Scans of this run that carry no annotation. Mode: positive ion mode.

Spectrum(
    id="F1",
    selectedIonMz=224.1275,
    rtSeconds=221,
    mz_array=np.array([224.1256, 195.0851, 150.0873, 194.0793, 96.0406, 153.1023, 196.0946, 154.0656, 209.0012, 149.9596, 197.1637, 152.1073]),
    intensity_array=np.array([100, 25, 19, 18, 10, 7, 6, 5, 5, 5, 5, 4])
)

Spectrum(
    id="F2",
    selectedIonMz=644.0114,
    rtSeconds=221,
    mz_array=np.array([602.0137, 644.0112, 582.0042, 583.0126, 455.9845, 457.9715, 165.0981, 619.9594, 120.9793, 238.9386, 347.9560, 639.9565, 212.9050, 498.3691, 497.9968, 348.1406, 522.9846, 452.8376, 562.0062, 358.9718, 367.0947, 481.9762, 198.9227, 532.9883, 246.9283, 539.9872, 597.9514, 599.9617, 415.9707, 640.9955, 601.9538, 519.0125, 617.9733, 593.9694, 600.9754, 581.4061]),
    intensity_array=np.array([100, 95, 26, 23, 16, 14, 14, 13, 13, 13, 13, 13, 12, 12, 12, 12, 11, 11, 11, 11, 11, 10, 9, 9, 8, 8, 8, 7, 7, 7, 7, 6, 6, 6, 6, 6])
)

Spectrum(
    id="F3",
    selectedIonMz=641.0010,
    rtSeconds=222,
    mz_array=np.array([602.0237, 582.0180, 641.0038, 603.0222, 476.0068, 463.6778, 447.4895, 462.9680, 433.9790, 602.1251, 621.9764, 637.9711, 162.9160, 456.9911, 500.0602, 606.6154, 563.0309, 595.2825, 450.9437, 602.0936, 519.0070, 619.9559, 621.9372, 602.6364, 600.9695, 631.0046, 607.5817, 455.9836, 604.0927, 639.3345, 604.0260, 626.8213]),
    intensity_array=np.array([100, 21, 17, 12, 9, 8, 7, 6, 5, 5, 5, 5, 4, 4, 4, 4, 4, 4, 3, 3, 3, 3, 3, 3, 3, 3, 3, 3, 3, 3, 2, 2])
)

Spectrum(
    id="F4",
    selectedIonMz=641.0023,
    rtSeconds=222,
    mz_array=np.array([602.0186, 641.0060, 582.0198, 330.9844, 535.6021, 603.0421, 332.9308, 455.9922, 337.9345, 453.1324, 558.0213, 401.9915, 352.9812, 413.2713, 372.9817, 580.1091, 638.9911, 508.1375, 293.1307, 361.0695, 451.1608, 539.9441, 513.1772, 536.0204, 274.9588, 603.2704, 602.9677, 456.9891, 523.0944, 561.9976]),
    intensity_array=np.array([100, 23, 13, 13, 13, 13, 13, 12, 11, 10, 9, 9, 8, 8, 8, 8, 7, 7, 7, 7, 7, 7, 6, 6, 6, 6, 5, 5, 4, 4])
)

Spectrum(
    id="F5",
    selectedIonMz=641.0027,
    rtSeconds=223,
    mz_array=np.array([602.0213, 603.0123, 407.1091, 371.9657, 540.0038, 562.0091, 578.9716, 289.1068, 538.0001, 422.8866, 603.0862, 543.0244, 617.9729, 622.0369, 604.0187, 242.7834, 602.1027, 580.8319, 591.2640, 544.0251, 353.1519, 582.0225, 328.9872, 501.9786, 518.0012, 542.0059, 550.8023, 521.9977, 437.9864, 575.9479, 603.9826, 602.9453, 602.7811]),
    intensity_array=np.array([100, 14, 11, 10, 10, 8, 8, 8, 8, 8, 7, 7, 7, 7, 7, 7, 6, 6, 6, 6, 6, 6, 5, 5, 5, 5, 5, 5, 5, 5, 4, 4, 4])
)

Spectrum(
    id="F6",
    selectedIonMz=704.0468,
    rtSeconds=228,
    mz_array=np.array([644.0062, 199.1214, 458.4413, 645.0107, 390.8589, 144.0780, 455.9899, 606.0023, 478.7849, 129.0942, 320.9842, 603.0599, 500.7149, 602.0452, 252.8774, 263.1001, 305.2518, 534.8499, 636.0435, 685.9776, 622.0543, 546.6773, 570.9272, 603.0068, 504.9572, 340.9533, 398.8296, 621.2485, 637.9841, 176.0195, 576.0016]),
    intensity_array=np.array([100, 15, 12, 11, 11, 9, 9, 9, 9, 8, 7, 7, 7, 6, 6, 6, 6, 6, 6, 6, 5, 5, 5, 5, 5, 5, 5, 5, 4, 3, 3])
)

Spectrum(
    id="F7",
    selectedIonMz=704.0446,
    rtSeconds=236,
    mz_array=np.array([644.0098, 460.1066, 602.0350, 645.0325, 458.9310, 283.0001, 570.9548, 528.6768, 601.9927, 563.5288, 558.0028, 677.9937, 526.9332, 561.9260, 582.0410, 662.3882, 619.9425, 647.0283, 631.0009, 527.0401, 569.0964, 609.9729, 622.0472, 411.2411, 480.8423, 665.9473, 621.9775, 644.1329, 535.7842, 581.2795]),
    intensity_array=np.array([100, 10, 10, 10, 10, 10, 9, 9, 8, 8, 8, 8, 7, 7, 7, 6, 6, 6, 6, 6, 6, 6, 5, 4, 4, 4, 4, 4, 4, 4])
)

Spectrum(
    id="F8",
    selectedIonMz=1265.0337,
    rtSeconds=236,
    mz_array=np.array([644.0104, 645.0082, 379.1342, 255.1327, 596.6999, 521.4006, 664.7825, 199.0491, 646.0187, 255.1523, 335.1804, 1074.5049, 544.6575, 682.5967, 1080.8522, 576.8447, 509.8781, 916.8514, 853.2294, 859.2213, 671.2532, 178.0101, 1175.6794, 1206.7585, 577.7073, 392.7111, 1077.9589, 422.1733]),
    intensity_array=np.array([100, 32, 12, 11, 10, 9, 9, 9, 9, 8, 8, 8, 6, 6, 5, 5, 5, 5, 5, 5, 5, 4, 4, 4, 4, 4, 4, 3])
)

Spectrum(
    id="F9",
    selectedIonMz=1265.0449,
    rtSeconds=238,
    mz_array=np.array([644.0125, 645.0173, 440.9981, 118.9560, 625.4109, 1150.6643, 585.0214, 660.8455, 643.9251, 646.0631, 976.1564, 726.9028, 255.1764, 1012.9040, 757.5554, 362.1507, 1018.3598]),
    intensity_array=np.array([100, 21, 11, 9, 9, 9, 9, 8, 8, 8, 8, 7, 7, 7, 6, 5, 4])
)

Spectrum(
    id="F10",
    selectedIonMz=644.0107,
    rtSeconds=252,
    mz_array=np.array([644.0089, 602.0115, 146.0647, 603.0184, 242.0991, 271.1344, 442.2563, 477.9951, 134.0798, 136.9301, 637.9767, 499.9937, 270.9690, 579.9371, 419.0439, 621.2081, 274.9383, 353.9564, 455.9839, 619.9773, 290.9267, 290.9733, 413.0521, 617.9724, 239.0741, 355.1669, 411.1514, 477.0476, 512.7156, 351.8173, 133.0827, 573.9579, 124.0131, 444.7463, 599.9448, 405.9698]),
    intensity_array=np.array([100, 38, 16, 13, 13, 11, 11, 11, 10, 10, 10, 9, 9, 8, 8, 8, 8, 8, 7, 7, 7, 7, 7, 7, 7, 7, 7, 7, 6, 6, 6, 6, 6, 6, 6, 5])
)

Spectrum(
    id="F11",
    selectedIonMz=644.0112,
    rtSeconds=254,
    mz_array=np.array([644.0111, 602.0280, 394.1978, 604.0464, 518.0068, 128.0753, 323.8524, 583.0316, 191.0110, 632.0049, 415.9471, 641.0102, 581.9636, 463.8615, 380.2017, 403.1967, 274.9177, 374.0277, 603.0334, 283.1527, 310.9589, 307.9618, 473.2065, 599.9291, 404.1111, 267.8941, 288.9345, 522.9057, 550.7228, 522.7558, 365.2000, 639.9825, 392.1062, 500.0807, 519.9879, 601.9371]),
    intensity_array=np.array([100, 31, 18, 16, 16, 14, 13, 13, 12, 12, 11, 11, 11, 11, 10, 10, 10, 10, 10, 9, 9, 9, 9, 9, 9, 8, 8, 8, 8, 8, 8, 8, 7, 7, 7, 7])
)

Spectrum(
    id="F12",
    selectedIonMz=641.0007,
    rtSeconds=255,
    mz_array=np.array([602.0250, 603.0213, 641.0011, 519.9978, 120.9780, 580.9164, 256.1530, 413.2708, 496.7526, 466.7371, 603.0707, 582.9068, 625.4530, 441.0557, 508.9303, 571.0523, 539.9998, 540.9828, 558.8264, 637.9771]),
    intensity_array=np.array([100, 27, 21, 15, 13, 12, 11, 11, 11, 10, 10, 10, 9, 9, 8, 8, 7, 7, 7, 7])
)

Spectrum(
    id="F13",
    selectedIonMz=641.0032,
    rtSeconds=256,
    mz_array=np.array([602.0219, 582.0156, 455.9969, 603.0363, 131.0675, 291.9165, 201.0431, 521.9850, 206.9757, 313.2298, 304.1156, 438.9409, 579.0344, 640.9950, 375.1953, 324.8936, 552.1135, 535.0411, 379.1476, 470.9171, 542.9898, 248.9517, 428.6716, 547.7243, 454.5059, 637.9980, 466.8470, 638.3698, 482.9284, 381.0157, 518.0171, 498.0106, 455.7865, 623.9578, 420.9797, 194.8768]),
    intensity_array=np.array([100, 39, 19, 17, 15, 14, 13, 13, 13, 13, 13, 13, 13, 12, 12, 12, 12, 12, 11, 11, 11, 11, 11, 11, 10, 10, 10, 10, 10, 9, 9, 9, 8, 8, 8, 8])
)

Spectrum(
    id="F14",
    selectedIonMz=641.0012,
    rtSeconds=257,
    mz_array=np.array([602.0331, 603.0164, 517.9995, 515.0833, 328.1506, 639.3438, 322.9888, 557.9667, 242.9502, 446.8884, 582.0263, 620.0678, 581.3624, 320.7739, 641.0076, 331.2171, 452.8806, 521.9951, 405.2266, 329.2365, 593.2955, 560.9038, 623.0251, 473.0274, 386.1475, 421.1966, 477.9712, 509.9603, 598.7648, 528.8235, 348.8316, 551.0010, 601.8920, 448.7940, 595.9586, 539.9910]),
    intensity_array=np.array([100, 24, 15, 14, 12, 12, 11, 10, 9, 9, 8, 8, 7, 7, 7, 7, 7, 7, 7, 6, 6, 6, 6, 6, 5, 5, 5, 5, 5, 5, 5, 5, 5, 5, 4, 4])
)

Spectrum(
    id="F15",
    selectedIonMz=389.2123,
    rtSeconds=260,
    mz_array=np.array([177.0866, 178.0894, 207.0992, 149.0227, 387.2401, 232.0184, 358.0168, 220.1780, 223.1308, 309.9482, 370.0256, 253.1313, 228.0584, 208.1011, 308.9408, 247.9310, 355.9590, 284.1129, 300.1502]),
    intensity_array=np.array([100, 11, 9, 8, 7, 6, 5, 5, 5, 4, 4, 4, 4, 3, 3, 3, 3, 3, 3])
)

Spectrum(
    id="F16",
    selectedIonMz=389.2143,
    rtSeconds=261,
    mz_array=np.array([177.0886, 207.0962, 111.0504, 178.0883, 214.9328, 269.9706, 329.9575, 299.0439, 268.9747, 387.2727, 109.1031, 209.1191, 323.2640, 149.0211, 271.9332, 140.9429, 266.1683, 325.0020, 350.0417]),
    intensity_array=np.array([100, 26, 19, 18, 17, 15, 14, 13, 13, 12, 11, 11, 8, 8, 8, 7, 7, 6, 6])
)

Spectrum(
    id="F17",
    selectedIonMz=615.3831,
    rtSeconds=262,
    mz_array=np.array([133.0839, 177.1099, 111.0688, 239.2237, 144.0747, 217.1192, 181.0820, 145.0733, 134.0872, 222.9748, 166.0941, 510.7552, 288.9069, 149.9864, 349.1732, 483.7344, 124.9867, 297.1910, 337.0985, 186.8706, 505.0269, 612.1398, 437.2355, 613.1709, 283.1435, 402.9631, 459.8082, 175.1009, 509.1473, 390.8104, 571.9650, 219.1173, 509.0334]),
    intensity_array=np.array([100, 68, 18, 18, 15, 15, 15, 14, 14, 14, 14, 14, 13, 12, 12, 11, 11, 11, 11, 11, 9, 9, 9, 9, 8, 8, 8, 8, 8, 7, 7, 6, 4])
)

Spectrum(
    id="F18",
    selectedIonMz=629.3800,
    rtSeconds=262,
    mz_array=np.array([177.1103, 133.0870, 176.0999, 102.0707, 217.1030, 258.0767, 309.1858, 400.9081, 166.0840, 488.3049, 239.1470, 357.9205, 220.1368, 376.8168, 525.2846, 221.1366, 117.0879, 134.0863, 546.9560, 605.7179, 520.0737, 393.2142, 459.2802, 475.8236, 323.0053, 177.1741, 504.9639, 505.9973]),
    intensity_array=np.array([100, 40, 25, 21, 20, 19, 17, 17, 16, 15, 15, 14, 14, 14, 14, 12, 12, 11, 11, 11, 10, 10, 9, 8, 7, 7, 7, 7])
)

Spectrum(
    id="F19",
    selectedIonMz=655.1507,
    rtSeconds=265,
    mz_array=np.array([177.1115, 133.0859, 232.1298, 124.0821, 146.0969, 144.0747, 157.0876, 481.2634, 279.1405, 465.9071, 215.1022, 460.9586, 375.2023, 155.0946, 222.1470, 179.0257, 210.1192, 455.1736, 221.1382, 439.2438, 382.0477, 653.3781, 528.9659, 471.7633, 610.8787, 351.2221, 501.6859, 341.9651, 178.1124, 278.9428, 653.3424, 408.9155, 573.3597, 174.0697, 175.0927, 239.1455]),
    intensity_array=np.array([100, 52, 37, 26, 21, 20, 20, 20, 20, 19, 19, 17, 16, 16, 16, 15, 15, 15, 15, 14, 13, 13, 13, 12, 12, 12, 12, 11, 11, 11, 11, 10, 10, 10, 10, 10])
)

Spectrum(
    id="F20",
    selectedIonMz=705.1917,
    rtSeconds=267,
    mz_array=np.array([644.0119, 177.1123, 133.0815, 645.0074, 117.0884, 221.1450, 256.0699, 125.0548, 369.0312, 594.4777, 265.1641, 188.1067, 111.0684, 330.2119, 201.0946, 353.2215, 201.1154, 525.2826, 175.1044, 662.4083, 686.9879, 131.0731, 480.9666, 561.3089, 284.1831, 481.2583, 168.1003, 199.1241, 685.6849, 261.1304, 515.2480, 553.8599, 177.0799, 525.8894, 661.0710, 359.2981]),
    intensity_array=np.array([100, 30, 22, 16, 14, 13, 11, 11, 11, 10, 10, 10, 9, 9, 9, 9, 9, 8, 8, 8, 8, 8, 8, 8, 7, 7, 7, 7, 7, 7, 7, 7, 6, 6, 6, 6])
)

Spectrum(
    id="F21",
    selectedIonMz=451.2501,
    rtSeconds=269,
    mz_array=np.array([177.0875, 207.0972, 178.0896, 282.9055, 156.0833, 254.1402, 421.1523, 187.0037, 382.9611, 253.1367, 332.9157, 329.1648, 109.0489, 208.0972, 308.0936, 200.9747, 283.1476, 371.0457, 214.1498, 180.1836, 190.1134]),
    intensity_array=np.array([100, 37, 13, 9, 9, 7, 7, 7, 7, 7, 7, 7, 7, 6, 6, 6, 5, 5, 4, 4, 4])
)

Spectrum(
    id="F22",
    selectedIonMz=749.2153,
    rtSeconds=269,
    mz_array=np.array([177.1143, 133.0870, 705.9758, 221.1369, 124.0865, 569.3110, 437.2271, 535.9210, 118.0495, 713.9608, 168.1137, 238.1574, 254.1418, 677.9811, 391.1916, 411.1320, 264.1516, 236.0556, 234.1442, 194.1318, 289.1686, 243.1526, 355.2122, 436.2495, 243.0737, 131.0674, 98.9773, 602.8582, 283.1741, 559.9342, 175.0942, 461.8103, 546.8080, 590.8266, 263.0169, 726.9731]),
    intensity_array=np.array([100, 51, 49, 45, 24, 21, 20, 20, 20, 20, 18, 18, 18, 17, 17, 16, 16, 15, 15, 15, 15, 14, 14, 14, 13, 13, 13, 13, 13, 12, 12, 12, 12, 12, 12, 12])
)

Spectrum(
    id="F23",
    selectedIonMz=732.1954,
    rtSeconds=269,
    mz_array=np.array([133.0849, 221.1401, 177.1094, 102.0690, 715.2302, 168.1090, 117.0886, 196.0820, 232.1292, 124.0750, 441.2440, 553.0082, 355.2400, 266.8181, 290.1586, 364.8083, 622.0272, 502.3417, 175.0984, 130.8662, 210.1180, 265.1689, 245.1368, 594.3019, 317.0240, 397.2551, 644.9946, 275.1355, 223.1583, 705.4261, 614.9752, 503.7491, 676.6003, 602.0365, 552.7942, 412.8675]),
    intensity_array=np.array([100, 39, 24, 23, 22, 22, 19, 18, 18, 18, 16, 16, 15, 14, 14, 14, 14, 12, 12, 12, 12, 12, 11, 11, 9, 9, 9, 9, 8, 8, 8, 8, 8, 7, 7, 7])
)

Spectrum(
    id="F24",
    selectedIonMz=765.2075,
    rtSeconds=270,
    mz_array=np.array([133.0832, 177.1105, 124.0666, 220.1227, 221.1384, 212.1314, 159.1069, 507.1404, 259.1341, 199.1327, 223.1515, 146.0882, 705.9784, 305.8621, 122.9364, 219.1181, 250.8499, 424.2077, 628.9278, 203.1258, 668.8627, 706.9727, 175.0941, 304.8877, 668.1719, 689.6884, 161.1167, 695.9297, 397.2265, 568.6743, 677.9716, 379.2219, 528.2918, 439.2527, 179.1140, 744.3867]),
    intensity_array=np.array([100, 45, 27, 23, 23, 22, 19, 19, 19, 19, 18, 17, 16, 16, 15, 15, 15, 15, 15, 14, 14, 14, 13, 13, 13, 13, 12, 12, 12, 12, 12, 12, 12, 12, 11, 11])
)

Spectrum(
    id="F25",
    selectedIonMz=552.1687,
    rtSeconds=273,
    mz_array=np.array([133.0837, 102.0656, 177.1113, 124.0778, 221.1360, 131.0669, 199.0917, 168.1062, 359.6923, 244.8664, 134.0871, 481.2635, 199.1215, 99.9861, 146.0910, 201.1098, 380.1855, 529.3018, 161.0704, 218.0972, 239.1549, 107.0730, 144.0699, 393.1066, 133.1582, 309.1902, 117.0888, 526.7833, 226.0441, 332.8521, 422.9968, 178.1246, 155.0952, 232.1319, 525.2794, 375.1898]),
    intensity_array=np.array([100, 54, 45, 26, 17, 14, 13, 12, 11, 11, 11, 10, 9, 9, 9, 9, 9, 8, 8, 8, 8, 7, 7, 7, 7, 7, 6, 6, 6, 6, 6, 6, 6, 6, 6, 5])
)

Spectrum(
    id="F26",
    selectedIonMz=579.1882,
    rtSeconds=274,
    mz_array=np.array([133.0840, 177.1094, 113.0570, 117.0905, 138.0292, 134.0873, 144.0837, 284.1437, 124.0831, 102.0724, 507.2733, 152.0541, 221.1426, 393.2111, 466.7836, 251.0537, 437.2359, 191.0472, 115.0724, 129.0552, 425.1775, 169.0803, 178.1162, 287.1415, 95.0519, 375.1951, 212.1328, 557.2996, 328.1685, 394.2364, 405.2056, 463.2356, 233.0749, 526.2816, 239.1455, 331.1884]),
    intensity_array=np.array([100, 24, 20, 11, 11, 9, 8, 7, 7, 7, 6, 6, 6, 6, 6, 6, 6, 6, 5, 5, 5, 5, 5, 5, 5, 5, 5, 4, 4, 4, 4, 4, 4, 4, 4, 4])
)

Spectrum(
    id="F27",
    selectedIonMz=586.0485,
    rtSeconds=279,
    mz_array=np.array([133.0857, 177.1074, 525.2927, 124.0780, 558.0244, 196.1242, 396.4373, 221.1372, 290.1081, 226.0805, 381.1998, 265.1656, 495.2715, 155.0988, 116.9174, 254.1476, 386.1859, 406.9025, 291.0575, 292.1400, 374.2166, 146.0867, 481.2648, 412.2552, 524.3359, 350.1767, 476.0144, 309.9542, 417.2569, 134.0839, 208.0201, 559.0472, 569.2922, 136.9546, 267.1306, 354.2437]),
    intensity_array=np.array([100, 64, 44, 43, 38, 30, 30, 24, 21, 20, 20, 20, 19, 19, 18, 18, 18, 17, 16, 16, 16, 16, 16, 15, 15, 15, 15, 14, 14, 13, 13, 13, 13, 12, 12, 12])
)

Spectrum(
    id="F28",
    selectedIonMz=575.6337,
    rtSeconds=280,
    mz_array=np.array([133.0853, 177.1125, 124.0787, 178.1199, 218.0953, 404.2099, 221.1140, 199.1220, 109.1005, 556.2849, 196.0832, 222.1342, 477.9930, 221.1373, 243.1142, 242.8754, 214.1231, 247.8796, 407.9777, 436.7368, 243.1524, 409.0934, 443.0693, 179.1091, 469.2623, 304.8438, 463.2434, 222.1770, 242.9417, 473.0341, 384.9946, 185.0920, 205.1430, 239.1317, 481.2460, 512.9360]),
    intensity_array=np.array([100, 66, 46, 26, 20, 20, 18, 17, 17, 16, 16, 15, 15, 15, 14, 14, 13, 13, 12, 12, 12, 12, 12, 12, 12, 11, 11, 11, 11, 11, 10, 10, 10, 10, 10, 9])
)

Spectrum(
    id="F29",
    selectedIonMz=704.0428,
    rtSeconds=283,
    mz_array=np.array([644.0082, 371.8780, 524.8588, 177.0335, 133.0824, 392.0412, 317.1877, 458.8036, 644.0920, 419.0096, 575.0447, 579.7244, 539.9893, 402.9975, 685.9805, 172.8662, 532.1124, 562.0252, 266.0819, 259.1306, 445.0886, 645.0284, 532.6465, 520.3904, 237.1340, 587.8774, 428.7925, 584.9544, 453.0406]),
    intensity_array=np.array([100, 13, 11, 10, 9, 9, 8, 8, 8, 8, 8, 8, 8, 7, 7, 7, 7, 7, 6, 6, 6, 5, 5, 5, 5, 5, 4, 4, 4])
)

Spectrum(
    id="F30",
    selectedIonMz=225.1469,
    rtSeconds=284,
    mz_array=np.array([225.1449, 195.1034, 121.0966, 178.0889, 137.1280, 167.0735, 177.0894, 196.1117]),
    intensity_array=np.array([100, 21, 16, 16, 14, 12, 12, 8])
)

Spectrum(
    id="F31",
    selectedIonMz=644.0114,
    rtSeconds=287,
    mz_array=np.array([644.0094, 602.0188, 207.1001, 582.0156, 373.2259, 457.9933, 446.7963, 133.0827, 164.0149, 302.9785, 227.9913, 330.9868, 579.9662, 126.9479, 583.2941, 177.0893, 499.1755, 593.9279, 438.8656, 321.2163, 203.1348, 540.0147, 603.0179, 239.1197, 318.9967, 607.2200, 506.1044, 526.9574, 622.0256, 226.9640, 639.9797, 604.0376, 208.9649, 601.8590, 314.9367, 464.8239]),
    intensity_array=np.array([100, 57, 23, 18, 18, 17, 17, 17, 16, 16, 16, 15, 15, 15, 15, 14, 14, 13, 13, 13, 13, 13, 13, 12, 12, 11, 10, 10, 10, 10, 10, 10, 9, 9, 9, 9])
)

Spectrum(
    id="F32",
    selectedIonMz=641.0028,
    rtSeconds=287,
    mz_array=np.array([602.0126, 603.0278, 602.0768, 601.9727, 640.9988, 148.8874, 413.3069, 113.0577, 449.7451, 514.9921, 527.8031, 375.0878, 535.2601, 558.2879, 348.8035, 518.0006, 117.0931, 595.0946, 373.9850, 399.9893, 392.8666, 403.1998, 440.7083, 579.9777, 637.9691, 478.9875, 582.0520]),
    intensity_array=np.array([100, 52, 50, 43, 39, 25, 24, 22, 22, 21, 20, 18, 18, 17, 15, 14, 13, 13, 12, 12, 12, 12, 11, 11, 11, 9, 8])
)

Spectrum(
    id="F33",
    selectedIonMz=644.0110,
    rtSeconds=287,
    mz_array=np.array([644.0199, 602.0233, 246.9283, 603.0446, 303.0528, 475.6981, 474.1908, 539.2175, 456.9861, 541.0012, 393.9734, 470.9951, 309.1564, 519.9941, 212.9235, 228.9052, 637.9947, 639.9919, 599.0635, 517.3053, 132.0449, 278.0962, 562.9907, 517.0758, 563.3439, 437.1199, 542.0101, 567.0008, 554.0704, 304.9385, 332.8800, 530.9952, 502.0877, 455.9915]),
    intensity_array=np.array([100, 62, 27, 20, 14, 14, 13, 13, 13, 13, 12, 12, 12, 11, 10, 10, 10, 9, 9, 9, 8, 8, 8, 7, 7, 7, 7, 6, 6, 6, 6, 6, 5, 5])
)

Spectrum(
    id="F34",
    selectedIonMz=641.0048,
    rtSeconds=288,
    mz_array=np.array([602.0170, 640.9971, 603.0254, 582.0241, 419.4612, 373.4287, 563.0645, 592.3702, 548.7379, 534.2073, 563.9473, 604.9904, 214.9085, 374.9335, 415.9927, 416.9436, 345.0210, 439.1053, 373.9661, 540.0259, 553.1198, 268.9205, 320.1780, 518.0172, 272.9393, 414.9068, 542.0101, 540.9891, 527.3118, 639.2805, 430.9846, 506.9726, 491.0045, 605.2773, 581.9783, 241.1467]),
    intensity_array=np.array([100, 40, 31, 24, 19, 16, 16, 16, 15, 15, 15, 15, 14, 14, 14, 13, 13, 13, 13, 13, 12, 12, 12, 12, 12, 11, 11, 10, 10, 10, 9, 9, 8, 8, 8, 8])
)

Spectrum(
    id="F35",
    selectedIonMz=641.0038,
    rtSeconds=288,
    mz_array=np.array([602.0189, 546.1571, 582.0054, 638.9745, 177.1108, 111.0691, 222.0398, 283.1770, 189.1077, 290.9930, 622.2355, 590.2095, 349.8312, 202.1140, 530.9924, 541.0229, 475.0426, 538.7875, 436.9634, 334.9793, 556.0181, 621.3155, 361.0411, 363.9521, 620.9655, 393.2113, 603.0369, 540.0055, 580.9989, 518.9977, 603.5276, 346.9615, 393.9723, 598.9568, 501.0429, 527.0815]),
    intensity_array=np.array([100, 24, 16, 16, 14, 13, 13, 12, 12, 11, 10, 10, 10, 10, 10, 9, 9, 8, 8, 8, 8, 8, 8, 8, 7, 7, 7, 7, 7, 6, 6, 5, 5, 5, 5, 4])
)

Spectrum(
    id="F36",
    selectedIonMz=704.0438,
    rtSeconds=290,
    mz_array=np.array([644.0134, 574.9567, 681.1980, 246.9677, 447.1794, 641.1142, 630.9879, 685.9971, 160.9222, 207.0991, 542.8287, 575.0719, 184.9304, 602.0246, 177.1087, 377.0089, 307.2713, 307.8523, 488.7254, 645.0109, 572.9768, 589.0172, 622.0208, 646.0068, 551.9374, 576.0986, 410.6557, 617.0005, 521.0616, 554.3039, 636.9069, 181.1682, 347.1930, 581.0206, 647.0289, 702.0329]),
    intensity_array=np.array([100, 20, 17, 16, 16, 15, 14, 13, 12, 11, 11, 11, 11, 11, 10, 10, 10, 10, 10, 10, 9, 9, 8, 8, 8, 8, 8, 8, 8, 7, 7, 7, 6, 6, 6, 6])
)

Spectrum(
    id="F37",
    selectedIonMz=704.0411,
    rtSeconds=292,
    mz_array=np.array([644.0137, 329.1339, 645.0125, 206.1269, 683.5895, 339.2950, 567.2853, 390.0062, 193.0760, 349.1866, 577.0150, 573.7418, 477.7173, 486.0495, 503.0575, 639.1619, 586.9442, 620.9756, 564.9125, 695.9879, 657.9926, 500.7524, 498.0934, 637.2699]),
    intensity_array=np.array([100, 15, 12, 11, 11, 10, 9, 9, 9, 9, 9, 8, 8, 8, 7, 7, 7, 6, 6, 5, 5, 4, 4, 4])
)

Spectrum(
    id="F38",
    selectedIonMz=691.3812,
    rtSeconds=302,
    mz_array=np.array([207.0982, 283.1494, 253.1404, 239.1322, 177.0890, 135.0794, 207.0357, 413.1838, 208.1010, 540.0145, 602.0144, 498.7474, 253.0763, 549.5517, 395.9218, 323.1550, 240.0291, 597.3195, 254.1584, 379.1234, 602.1080, 269.1187, 129.8567, 331.9537, 285.1445, 178.0838, 359.2390, 582.0047, 456.9725, 163.0785, 477.9753, 655.9590, 389.1160, 623.0297, 614.0389, 284.1458]),
    intensity_array=np.array([100, 47, 19, 18, 14, 12, 11, 11, 10, 10, 10, 8, 8, 8, 8, 8, 7, 7, 7, 7, 7, 6, 6, 6, 6, 6, 6, 6, 6, 6, 6, 6, 5, 5, 5, 5])
)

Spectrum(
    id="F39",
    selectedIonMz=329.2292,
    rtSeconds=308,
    mz_array=np.array([329.2321, 98.9846, 198.0838, 113.9873, 199.0579, 210.1103, 267.0457, 222.9032, 99.9809, 262.9211, 270.1299, 327.2108, 194.8470]),
    intensity_array=np.array([100, 14, 13, 12, 12, 12, 10, 10, 9, 9, 9, 9, 5])
)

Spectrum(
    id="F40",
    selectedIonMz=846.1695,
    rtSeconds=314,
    mz_array=np.array([644.0073, 645.0124, 225.1460, 226.1495, 628.9615, 296.9696, 780.9849, 783.0013, 110.0783, 342.9775, 537.1329, 411.9880, 675.0430, 809.0022, 784.6624, 816.9183, 645.5903, 277.1022, 630.7543, 811.9246, 647.0057, 780.1248, 432.1712, 543.5306, 467.7458]),
    intensity_array=np.array([100, 17, 10, 9, 9, 7, 6, 6, 6, 6, 6, 6, 6, 6, 5, 5, 5, 4, 4, 4, 4, 3, 3, 3, 3])
)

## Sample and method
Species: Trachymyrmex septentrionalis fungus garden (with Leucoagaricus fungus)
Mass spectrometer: maXis
Sample: latitude and longitude as deposited: 33.08 N, 81.77 W; material: fungus garden; health: healthy; method: UPLC C18 reversed phase, maXis Q-TOF, ESI positive; extract: dichloromethane-methanol 2:1; setting: Georgia (colony collection site)
Title: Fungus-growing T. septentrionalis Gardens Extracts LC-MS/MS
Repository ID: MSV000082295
